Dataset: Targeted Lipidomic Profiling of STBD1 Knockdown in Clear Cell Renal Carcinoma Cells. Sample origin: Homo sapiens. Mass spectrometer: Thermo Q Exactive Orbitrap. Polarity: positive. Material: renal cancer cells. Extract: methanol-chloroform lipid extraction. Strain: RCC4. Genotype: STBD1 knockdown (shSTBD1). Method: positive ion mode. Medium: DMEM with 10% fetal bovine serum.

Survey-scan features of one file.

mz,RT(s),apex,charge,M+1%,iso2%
670.3098,179,2.3e4,1,32,-
344.2619,181,5.9e4,1,29,-
653.2831,181,3.6e4,-,-,-
833.1205,181,3.4e4,-,-,-
351.3735,181,3.2e4,-,-,-
428.4101,181,3.1e4,-,-,-
920.6164,181,2.3e4,2,118,-
598.4893,181,2.3e4,-,-,-
510.3925,183,2.4e5,1,28,5
411.3083,183,2.0e5,1,22,-
538.3874,183,3.8e4,-,-,-
466.3298,184,5.4e5,1,24,-
810.6053,184,1.5e5,2,96,-
488.3126,184,5.2e4,1,30,-
510.2938,184,4.3e4,1,29,-
884.1541,184,2.7e4,2,77,-
707.3924,184,2.4e4,1,48,-
876.5906,186,6.0e4,2,79,-
658.4860,186,3.0e4,3,121,-
898.6040,188,4.4e4,1,52,-
595.1130,188,2.9e4,3,79,-
408.3086,189,6.4e5,1,23,-
250.1777,189,4.9e5,1,15,-
424.2825,189,3.5e5,1,24,-
266.1727,189,2.4e5,-,-,-
221.1750,189,2.3e5,1,10,-
244.1907,189,2.3e5,1,14,-
362.3030,189,1.8e5,1,20,-
430.3643,189,1.5e5,-,-,-
211.1693,189,1.3e5,-,-,-
226.1801,189,8.4e4,-,-,-
431.3848,189,8.2e4,-,-,-
445.4003,189,8.2e4,1,32,-
236.1620,189,6.1e4,-,-,-
417.3689,189,6.0e4,1,31,-
298.3469,189,5.7e4,1,28,-
573.5572,189,5.7e4,1,41,-
220.1669,189,5.2e4,-,-,-
222.1829,189,4.6e4,-,-,-
210.1853,189,4.4e4,-,-,-
454.2329,189,3.8e4,-,-,-
245.1748,189,3.5e4,-,-,-
453.1680,189,3.5e4,1,28,-
707.1846,189,3.2e4,3,90,-
629.4705,189,3.1e4,-,-,-
643.8115,189,2.7e4,3,131,-
913.1752,189,2.4e4,2,70,-
287.2217,191,6.1e4,1,14,-
227.2117,191,5.8e4,-,-,-
294.1676,191,5.7e4,-,-,-
237.1489,191,5.3e4,-,-,-
227.1641,191,3.6e4,-,-,-
264.1571,191,2.5e4,-,-,-
391.3419,192,2.4e5,1,25,-
468.3457,192,1.7e5,1,23,6
832.5647,192,7.3e4,2,91,-
429.2980,192,5.7e4,1,23,-
539.3496,192,5.6e4,1,31,-
408.3686,192,4.0e4,1,31,-
360.3624,192,2.5e4,-,-,-
538.4446,194,8.9e4,1,30,-
854.5785,194,6.5e4,2,85,-
861.6396,194,3.3e4,2,100,-
629.8050,194,3.0e4,-,-,-
934.6865,194,2.9e4,2,87,-
692.5093,194,2.8e4,3,131,-
614.4604,194,2.6e4,3,108,-
629.1360,196,2.9e4,1,35,-
677.8342,197,3.4e4,3,104,-
439.3400,199,8.6e4,1,25,-
810.5513,199,7.7e4,2,81,-
565.7624,199,4.3e4,3,86,-
841.1316,199,2.9e4,-,-,-
560.0867,199,2.2e4,3,87,-
839.6265,200,1.4e5,2,92,-
529.5311,200,1.3e5,1,35,9
543.3836,200,3.9e4,-,-,-
398.4360,202,3.1e5,1,31,4
565.3655,202,2.1e5,1,31,4
789.0396,202,6.4e4,2,48,-
562.4838,202,3.3e4,1,48,-
726.5319,202,3.2e4,3,86,-
912.6739,202,3.1e4,-,-,-
581.3396,202,2.8e4,-,-,-
599.7850,202,2.5e4,3,99,-
840.6298,204,6.8e4,-,-,-
663.1587,204,3.0e4,3,95,-
788.5381,207,7.2e4,1,42,-
386.3995,207,4.0e4,1,31,-
328.3211,209,1.3e5,1,24,-
766.5250,209,7.2e4,2,84,-
890.6608,209,3.3e4,2,80,-
712.1911,209,2.7e4,-,-,-
457.2871,211,1.0e5,1,30,-
423.4675,211,7.8e4,1,31,-
558.4079,211,7.6e4,1,37,-
338.0927,211,4.5e4,-,-,-
544.3916,211,3.4e4,1,35,24
697.1813,211,3.0e4,1,33,-
479.2692,212,4.3e4,1,31,-
298.3106,212,3.0e4,-,-,-
744.5116,214,5.7e4,2,79,-
648.4834,214,3.7e4,3,96,-
697.5161,216,2.5e4,3,84,-
316.3094,217,1.8e5,2,41,-
868.6478,217,1.3e5,2,91,-
585.1099,217,7.4e4,3,83,-
633.8081,217,2.8e4,3,103,-
667.8308,217,2.6e4,-,-,-
631.6117,217,2.5e4,1,42,-
722.4989,219,4.6e4,2,70,-
455.3351,219,2.4e4,1,25,-
552.4035,221,5.0e4,1,34,-
284.2950,221,4.7e4,1,22,-
411.3089,221,3.4e4,-,-,-
682.5062,221,2.4e4,3,136,-
628.1958,223,2.5e4,1,44,37
731.5387,223,2.3e4,3,79,-
700.4852,224,2.7e4,2,81,-
619.1327,224,2.5e4,3,86,-
919.6824,228,2.3e4,2,99,-
585.5940,229,3.8e4,1,37,-
668.1651,229,3.1e4,3,66,-
602.4642,233,8.6e4,1,48,88
678.4726,233,2.2e4,2,78,-
897.6690,234,1.2e5,2,93,-
427.3400,234,5.4e4,1,20,-
423.3450,234,5.2e4,1,25,-
350.8926,234,3.6e4,-,-,-
383.3519,234,3.1e4,-,-,-
266.1728,234,2.7e4,-,-,-
653.1557,234,2.5e4,3,117,-
838.5592,234,2.4e4,-,-,-
725.5220,234,2.3e4,2,77,-
651.4050,236,2.3e5,1,44,10
673.3869,236,1.3e5,1,43,-
604.7919,236,8.0e4,3,59,-
816.5756,236,2.9e4,1,46,-
599.1163,236,2.3e4,-,-,-
310.3106,238,4.4e4,-,-,-
306.8947,238,2.4e4,-,-,-
701.8536,239,2.6e4,3,107,-
703.5091,239,2.5e4,2,97,-
428.3854,241,2.5e4,1,29,-
681.4958,243,3.8e4,2,59,-
426.4673,243,2.7e4,-,-,-
687.5121,244,3.2e4,-,-,-
638.8145,244,2.8e4,-,-,-
677.4201,246,4.7e4,1,47,-
256.2271,246,4.4e4,-,-,-
659.4824,246,3.7e4,2,76,-
436.3402,246,3.6e4,1,23,-
559.3615,246,2.5e4,-,-,-
747.5925,248,2.7e5,1,43,12
769.5746,248,1.1e5,1,51,-
443.2682,248,6.8e4,1,21,-
746.5958,248,5.4e4,-,-,-
481.3309,248,3.4e4,-,-,-
294.8881,248,3.0e4,-,-,-
769.6471,248,2.8e4,-,-,-
548.2025,248,2.5e4,-,-,-
768.5779,248,2.3e4,-,-,-
786.4798,249,3.7e5,1,57,20
800.4955,249,2.9e5,1,56,25
772.4642,249,1.3e5,1,48,19
381.2976,249,1.3e5,1,21,-
758.4495,249,1.1e5,1,57,24
744.4346,249,8.4e4,1,51,21
637.4690,249,4.9e4,2,74,-
624.8072,249,4.1e4,-,-,-
511.2559,249,3.0e4,-,-,-
687.1773,249,2.4e4,-,-,-
687.8465,249,2.4e4,-,-,-
500.4676,251,2.5e5,1,34,7
730.4170,253,6.6e4,1,55,24
431.2277,253,6.2e4,-,-,-
736.2104,253,2.8e4,3,89,-
699.3748,254,2.4e5,1,52,20
565.3018,254,1.9e5,1,34,10
757.4277,254,1.7e5,-,-,-
743.4122,254,1.5e5,-,-,-
441.4780,254,5.2e4,1,34,-
615.4558,254,4.6e4,2,70,-
522.4498,254,3.9e4,-,-,-
336.3261,254,3.8e4,1,31,-
721.3565,256,3.3e5,1,45,19
623.8041,256,1.3e5,3,97,-
926.6892,256,9.7e4,2,121,-
737.3303,256,8.1e4,1,46,20
367.3359,256,5.8e4,1,29,-
593.4427,256,4.1e4,2,61,-
618.1283,256,2.8e4,3,93,-
672.5016,256,2.7e4,3,132,-
536.4080,256,2.3e4,-,-,-
571.4296,257,3.2e4,-,-,-
254.8992,257,2.4e4,-,-,-
529.5309,259,3.8e4,-,-,-
658.1608,259,3.1e4,-,-,-
721.2001,259,2.6e4,3,157,-
391.2842,260,6.8e5,1,27,4
429.2404,260,5.0e5,1,28,5
803.5437,260,2.8e5,1,49,12
454.2930,260,1.2e5,1,28,-
450.3580,260,5.3e4,1,35,-
492.4051,260,4.4e4,1,30,-
706.5249,260,2.7e4,3,119,-
478.3893,260,2.2e4,-,-,-
279.1591,262,1.4e5,1,24,-
571.9313,262,3.4e4,-,-,-
549.4163,262,3.2e4,2,71,-
312.3261,264,4.4e4,-,-,-
657.8267,264,2.5e4,-,-,-
643.8200,265,7.4e4,-,-,-
401.3416,265,2.6e4,-,-,-
372.2932,268,1.5e5,1,24,8
478.4234,268,1.0e5,1,32,-
393.2979,268,3.8e4,1,27,-
256.2270,268,3.5e4,-,-,-
439.3400,268,2.3e4,-,-,-
643.1515,270,1.1e5,3,92,-
955.7099,270,7.8e4,1,62,-
338.0926,270,5.9e4,-,-,-
644.1548,270,3.3e4,-,-,-
740.8821,270,2.8e4,-,-,-
527.4040,270,2.7e4,2,69,-
566.4398,273,2.4e4,-,-,-
956.2114,275,8.1e4,-,-,-
454.2326,280,5.5e4,-,-,-
601.5884,280,3.9e4,-,-,-
494.3609,282,5.2e4,-,-,-
440.2168,282,3.4e4,-,-,-
610.1842,282,3.0e4,-,-,-
419.3729,283,1.2e5,1,31,-
425.1977,283,5.9e4,-,-,-
868.5924,283,3.5e4,-,-,-
346.8804,283,2.7e4,-,-,-
220.1693,283,2.4e4,-,-,-
644.4924,283,2.4e4,-,-,-
253.1795,283,2.2e4,-,-,-
441.3550,285,4.9e5,1,27,4
1263.5968,285,4.7e5,1,67,27
694.3995,285,3.6e5,1,40,12
679.3635,285,2.7e5,-,-,-
294.9517,285,8.3e4,-,-,-
430.9139,285,4.2e4,-,-,-
637.3045,285,4.2e4,2,78,-
736.4464,285,4.0e4,-,-,-
458.4201,285,2.9e4,-,-,-
272.9440,285,2.8e4,-,-,-
482.8557,285,2.8e4,-,-,-
305.9120,285,2.2e4,-,-,-
680.3852,286,6.8e5,1,33,6
652.3526,286,6.6e5,1,40,9
684.3190,286,5.9e5,1,40,7
666.3708,286,4.9e5,1,41,12
681.3665,286,2.3e5,1,39,9
565.2482,286,1.1e5,1,29,-
424.8970,286,4.6e4,-,-,-
1279.5706,286,4.5e4,-,-,-
654.3320,286,4.0e4,-,-,-
215.1275,286,3.9e4,-,-,-
600.4358,286,3.7e4,-,-,-
846.5787,286,3.2e4,-,-,-
352.8973,286,2.9e4,-,-,-
642.2382,286,2.9e4,-,-,-
724.4068,286,2.8e4,-,-,-
557.8066,286,2.8e4,-,-,-
567.3810,286,2.7e4,-,-,-
540.0255,286,2.4e4,-,-,-
226.9001,286,2.4e4,-,-,-
725.8712,286,2.3e4,3,129,-
297.2058,286,2.3e4,-,-,-
696.3108,286,2.2e4,-,-,-
279.2319,288,1.1e5,-,-,-
664.3524,288,8.5e4,-,-,-
272.9695,288,3.7e4,-,-,-
600.4680,288,3.7e4,-,-,-
316.8700,288,3.2e4,-,-,-
228.2319,288,3.0e4,-,-,-
208.1332,288,2.6e4,-,-,-
228.1047,288,2.4e4,-,-,-
407.3855,290,2.5e5,1,20,-
984.7302,290,7.5e4,-,-,-
663.5012,290,3.9e4,-,-,-
824.5663,290,3.0e4,2,84,-
306.8518,290,2.9e4,3,70,-
711.5301,290,2.3e4,-,-,-
298.2739,290,2.3e4,-,-,-
557.5619,291,1.0e5,1,48,-
426.4669,293,1.2e5,-,-,-
491.4573,293,5.8e4,1,27,-
662.4984,294,1.2e5,3,107,-
531.4499,294,4.1e4,-,-,-
495.3002,296,4.2e5,1,31,6
560.4233,296,4.0e5,1,35,7
518.3764,296,9.3e4,1,35,-
504.3605,296,8.9e4,1,38,-
546.4075,296,6.9e4,1,39,-
417.2552,296,4.3e4,1,22,-
802.5529,296,2.3e4,-,-,-
517.3557,298,1.4e5,1,29,-
532.3921,298,1.2e5,1,39,-
511.2744,298,9.9e4,1,33,-
985.2319,298,7.1e4,2,88,-
531.3715,298,7.1e4,1,28,19
490.3450,298,3.5e4,1,35,-
451.4991,304,3.3e4,1,31,-
368.4254,308,1.2e5,1,29,-
340.3578,308,4.0e4,1,27,-
453.2291,309,3.9e5,-,-,-
439.2134,309,2.3e5,-,-,-
352.1083,309,1.8e5,-,-,-
1013.7534,309,7.3e4,2,102,-
217.1046,309,4.0e4,-,-,-
728.5891,309,3.1e4,1,41,-
261.1309,309,3.0e4,-,-,-
399.3087,309,2.7e4,-,-,-
681.8466,311,1.0e5,3,116,-
326.3420,311,4.8e4,1,23,-
422.3034,311,2.4e4,-,-,-
684.5632,315,2.8e4,1,35,-
642.4377,316,3.9e4,1,42,-
625.4109,316,2.7e4,1,42,-
640.5368,320,3.8e4,1,33,-
580.4350,320,2.9e4,1,29,-
702.2155,320,2.7e4,1,72,60
367.3188,321,3.8e4,-,-,-
312.3263,321,2.3e4,-,-,-
385.2739,323,2.5e5,1,27,5
884.5449,323,1.0e5,1,58,-
606.4505,323,6.7e4,1,32,-
528.4996,323,4.7e4,-,-,-
1042.7734,323,3.3e4,2,139,-
701.1937,325,7.5e4,3,150,-
596.5106,326,4.1e4,1,39,-
630.4960,326,2.4e4,1,49,-
911.4821,328,5.8e4,1,49,18
889.5003,330,7.6e4,1,54,-
867.5182,330,6.1e4,1,59,-
772.5495,330,2.7e4,-,-,-
487.3339,331,3.2e5,1,33,-
588.4540,331,1.8e5,1,36,-
371.1014,331,1.1e5,1,31,24
849.5076,331,9.1e4,1,59,-
574.4389,331,7.9e4,-,-,-
552.4841,331,5.7e4,1,39,-
538.3876,331,4.1e4,-,-,-
355.0699,331,4.1e4,-,-,-
1125.6898,331,3.0e4,-,-,-
831.4968,331,2.8e4,-,-,-
304.3000,331,2.4e4,-,-,-
360.3237,333,2.9e5,1,23,-
321.3153,333,2.4e5,1,19,-
679.4355,333,1.1e5,1,38,-
422.2937,333,1.1e5,1,21,-
340.3211,333,9.8e4,-,-,-
216.9227,333,7.0e4,-,-,-
451.3761,333,6.7e4,1,29,-
720.5403,333,4.9e4,3,145,-
362.9264,333,4.0e4,-,-,-
564.4030,333,3.9e4,1,34,-
414.8681,333,3.6e4,-,-,-
337.3431,333,3.5e4,-,-,-
527.4354,333,3.2e4,-,-,-
395.4052,333,3.2e4,2,38,-
488.3950,333,3.2e4,-,-,-
254.2477,333,2.8e4,-,-,-
1071.7935,333,2.6e4,2,133,-
372.3473,333,2.4e4,-,-,-
392.3138,333,2.3e4,-,-,-
288.9220,335,2.6e5,1,7,-
226.9515,335,1.5e5,-,-,-
220.9345,335,8.3e4,-,-,-
278.8933,335,6.8e4,-,-,-
311.2580,335,4.9e4,-,-,-
411.3833,335,4.4e4,-,-,-
356.9096,335,3.7e4,-,-,-
295.9567,335,3.2e4,-,-,-
280.8903,335,2.5e4,-,-,-
272.9444,335,2.5e4,-,-,-
406.3295,336,3.9e5,1,25,3
586.4687,336,3.6e5,1,45,-
798.5642,336,7.1e4,1,43,-
350.2666,336,5.6e4,1,31,-
796.5476,336,4.6e4,-,-,-
774.5645,336,4.5e4,1,53,-
1354.7863,336,4.2e4,1,81,-
816.5754,336,3.6e4,1,44,-
824.5806,336,3.5e4,1,65,-
266.1727,336,3.4e4,-,-,-
801.5838,336,2.5e4,-,-,-
492.8846,336,2.4e4,-,-,-
838.5584,336,2.3e4,-,-,-
418.8802,336,2.3e4,-,-,-
528.4993,338,3.8e5,1,38,8
822.5636,338,5.1e4,1,54,-
508.4580,338,4.6e4,-,-,-
428.3851,338,3.7e4,-,-,-
840.5763,338,2.9e4,1,59,-
502.3171,338,2.5e4,-,-,-
